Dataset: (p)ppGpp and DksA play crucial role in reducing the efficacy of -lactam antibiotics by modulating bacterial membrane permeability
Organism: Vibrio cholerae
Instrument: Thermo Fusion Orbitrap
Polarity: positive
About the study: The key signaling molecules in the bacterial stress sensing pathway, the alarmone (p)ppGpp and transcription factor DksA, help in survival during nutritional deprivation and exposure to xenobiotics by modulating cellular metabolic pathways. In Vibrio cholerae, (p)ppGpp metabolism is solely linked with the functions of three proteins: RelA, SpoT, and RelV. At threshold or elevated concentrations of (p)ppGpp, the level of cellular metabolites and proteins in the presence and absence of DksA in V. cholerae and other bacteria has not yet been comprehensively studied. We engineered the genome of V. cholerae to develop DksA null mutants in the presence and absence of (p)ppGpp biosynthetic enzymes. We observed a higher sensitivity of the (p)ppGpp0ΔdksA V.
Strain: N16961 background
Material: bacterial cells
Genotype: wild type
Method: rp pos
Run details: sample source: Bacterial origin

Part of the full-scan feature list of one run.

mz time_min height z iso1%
167.0703 7.95 1.4e4 - -
225.1464 7.95 6.2e3 - -
652.4115 7.98 4.1e4 - -
225.1122 7.98 3.7e4 - -
247.0941 7.98 3.3e4 - -
271.1178 7.98 2.2e4 - -
179.1064 7.98 2.1e4 - -
293.0996 7.98 2.0e4 - -
282.2792 7.98 9.8e3 - -
468.1021 7.98 8.8e3 - -
100.0839 7.98 8.2e3 - -
253.1073 8.01 1.5e4 - -
317.2435 8.01 1.0e4 - -
211.0944 8.01 8.0e3 - -
82.9450 8.01 7.1e3 - -
288.2251 8.04 1.2e4 - -
129.0545 8.04 1.0e4 - -
325.2222 8.04 1.0e4 - -
247.2268 8.04 8.8e3 - -
179.0684 8.04 6.9e3 - -
141.0911 8.07 4.8e4 - -
359.7135 8.07 2.6e4 - -
347.2041 8.07 2.1e4 - -
104.0707 8.07 8.4e3 - -
151.1482 8.07 6.7e3 - -
221.0420 8.10 3.2e4 - -
149.0961 8.10 3.1e4 - -
358.2701 8.10 2.6e4 - -
153.0547 8.10 2.3e4 - -
181.0496 8.10 1.2e4 - -
498.7819 8.10 1.0e4 - -
88.9685 8.10 8.5e3 - -
167.1062 8.13 5.2e4 - -
299.1490 8.13 4.8e4 - -
181.0835 8.13 2.2e4 - -
285.1311 8.13 2.0e4 - -
227.0890 8.13 9.6e3 - -
81.0530 8.13 8.5e3 - -
267.0866 8.13 8.3e3 - -
181.0020 8.13 8.0e3 - -
150.0155 8.13 7.1e3 - -
423.7371 8.16 2.5e4 - -
520.7950 8.16 2.2e4 - -
229.1428 8.16 1.0e4 - -
518.3174 8.16 9.2e3 - -
295.1653 8.16 8.6e3 - -
542.8081 8.19 3.8e4 - -
205.0835 8.19 2.4e4 - -
164.1046 8.19 2.1e4 - -
441.3074 8.19 1.8e4 - -
523.3037 8.19 1.7e4 - -
203.1642 8.19 1.5e4 - -
244.2271 8.19 1.4e4 - -
237.1823 8.19 1.3e4 - -
181.0860 8.19 1.1e4 - -
144.9482 8.19 9.1e3 - -
229.0505 8.22 3.1e4 - -
183.1016 8.22 2.5e4 - -
545.2858 8.22 2.3e4 - -
179.1063 8.22 9.7e3 - -
103.0062 8.22 7.3e3 - -
564.8210 8.25 4.3e4 2 42
567.2989 8.25 3.4e4 - -
205.0471 8.25 3.2e4 - -
183.0648 8.25 3.1e4 - -
545.3171 8.25 2.8e4 - -
273.1672 8.25 2.8e4 - -
538.3600 8.25 2.5e4 - -
421.3223 8.25 1.3e4 - -
117.1023 8.25 8.4e3 - -
213.1122 8.25 7.2e3 - -
259.1905 8.25 6.6e3 - -
662.7187 8.28 5.4e4 - -
167.1066 8.28 4.3e4 - -
180.1594 8.28 3.1e4 - -
567.3301 8.28 2.6e4 - -
247.0854 8.28 2.2e4 - -
173.9848 8.28 1.6e4 - -
207.0685 8.28 1.5e4 - -
221.1170 8.28 1.2e4 - -
145.1224 8.28 9.0e3 - -
257.1365 8.28 8.2e3 - -
194.1468 8.28 7.8e3 - -
143.9968 8.28 7.7e3 - -
608.8474 8.31 5.2e4 2 70
586.8342 8.31 4.6e4 2 68
589.3121 8.31 3.6e4 2 62
191.1043 8.31 3.3e4 - -
223.0940 8.31 3.0e4 - -
584.3566 8.31 2.0e4 - -
189.0890 8.31 1.9e4 - -
103.9782 8.31 1.5e4 - -
201.1121 8.31 1.2e4 - -
267.1228 8.31 1.1e4 - -
235.0940 8.31 8.5e3 - -
163.9876 8.31 7.5e3 - -
290.2690 8.34 4.6e4 - -
611.3251 8.34 3.8e4 2 67
606.3697 8.34 3.2e4 2 53
589.3433 8.34 3.0e4 2 54
253.2526 8.34 7.9e3 - -
191.1067 8.34 7.6e3 - -
247.0941 8.34 7.6e3 - -
217.1435 8.37 5.3e4 - -
633.3382 8.37 3.8e4 2 57
611.3561 8.37 3.4e4 2 56
189.1122 8.37 3.4e4 - -
203.1278 8.37 3.2e4 - -
633.3692 8.37 3.1e4 2 67
171.1016 8.37 2.9e4 - -
628.3829 8.37 2.7e4 2 59
183.1015 8.37 2.4e4 - -
221.0784 8.37 1.7e4 - -
307.1144 8.37 1.1e4 - -
163.0739 8.37 9.4e3 - -
193.0860 8.37 7.3e3 - -
208.8176 8.37 7.0e3 - -
652.8734 8.40 5.2e4 2 65
655.3514 8.40 3.4e4 - -
209.1173 8.40 2.7e4 - -
650.3959 8.40 2.6e4 2 66
166.0355 8.40 1.5e4 - -
231.0992 8.40 1.3e4 - -
172.1332 8.40 1.0e4 - -
227.1253 8.43 4.2e4 - -
195.0652 8.43 3.7e4 - -
674.8866 8.43 3.0e4 2 117
655.3824 8.43 2.8e4 - -
677.3644 8.43 2.7e4 2 55
672.4089 8.43 2.3e4 2 53
181.0711 8.43 1.1e4 - -
71.0493 8.43 8.9e3 - -
198.0373 8.43 7.9e3 - -
472.2632 8.46 3.4e4 3 58
696.8997 8.46 3.2e4 2 64
306.2639 8.46 3.2e4 - -
718.9130 8.46 2.7e4 2 56
473.9149 8.46 2.4e4 - -
677.3960 8.46 2.1e4 - -
229.1423 8.46 1.5e4 - -
237.1115 8.46 1.2e4 - -
478.1463 8.46 1.0e4 - -
180.0512 8.49 4.2e4 - -
485.2866 8.49 3.1e4 3 63
486.9385 8.49 2.7e4 - -
699.4084 8.49 1.9e4 2 69
488.5903 8.49 1.6e4 - -
740.9266 8.49 1.4e4 - -
207.1378 8.49 8.7e3 - -
203.1795 8.49 8.4e3 - -
293.0997 8.49 7.3e3 - -
499.9622 8.52 2.6e4 3 75
501.6138 8.52 2.4e4 3 69
516.2899 8.52 1.9e4 3 103
503.2657 8.52 1.5e4 - -
179.1056 8.52 9.6e3 - -
140.0319 8.54 2.3e4 - -
317.1360 8.54 2.1e4 - -
202.0331 8.54 1.8e4 - -
229.1431 8.54 1.0e4 - -
302.1445 8.54 8.9e3 - -
139.1482 8.54 8.8e3 - -
158.9630 8.54 7.5e3 - -
405.2460 8.57 1.6e4 - -
285.1309 8.57 1.0e4 - -
197.1900 8.57 8.4e3 - -
175.0754 8.60 4.0e4 - -
279.1201 8.60 3.4e4 - -
197.0574 8.60 2.9e4 - -
205.0859 8.60 2.3e4 - -
235.0966 8.60 2.2e4 - -
291.1202 8.60 1.3e4 - -
117.1023 8.60 9.0e3 - -
134.0379 8.60 8.5e3 - -
207.1377 8.63 1.7e4 - -
185.0808 8.63 1.6e4 - -
223.0966 8.63 9.1e3 - -
464.1439 8.63 8.1e3 - -
177.0896 8.63 7.9e3 - -
217.1198 8.66 4.5e4 - -
144.1384 8.66 2.7e4 - -
213.1484 8.66 1.6e4 - -
229.1798 8.66 1.2e4 - -
302.1720 8.66 1.1e4 - -
88.0839 8.66 8.0e3 - -
253.1436 8.66 7.8e3 - -
305.2687 8.66 7.8e3 - -
219.0474 8.69 2.7e4 - -
241.0293 8.69 2.2e4 - -
165.0909 8.69 2.1e4 - -
333.3001 8.69 1.6e4 - -
250.2013 8.69 1.3e4 - -
116.0529 8.69 1.1e4 - -
116.0165 8.69 1.0e4 - -
146.0812 8.69 9.8e3 - -
195.1227 8.69 9.7e3 - -
151.0052 8.69 9.1e3 - -
142.0350 8.69 8.6e3 - -
295.0852 8.72 3.7e4 - -
249.0888 8.72 3.4e4 - -
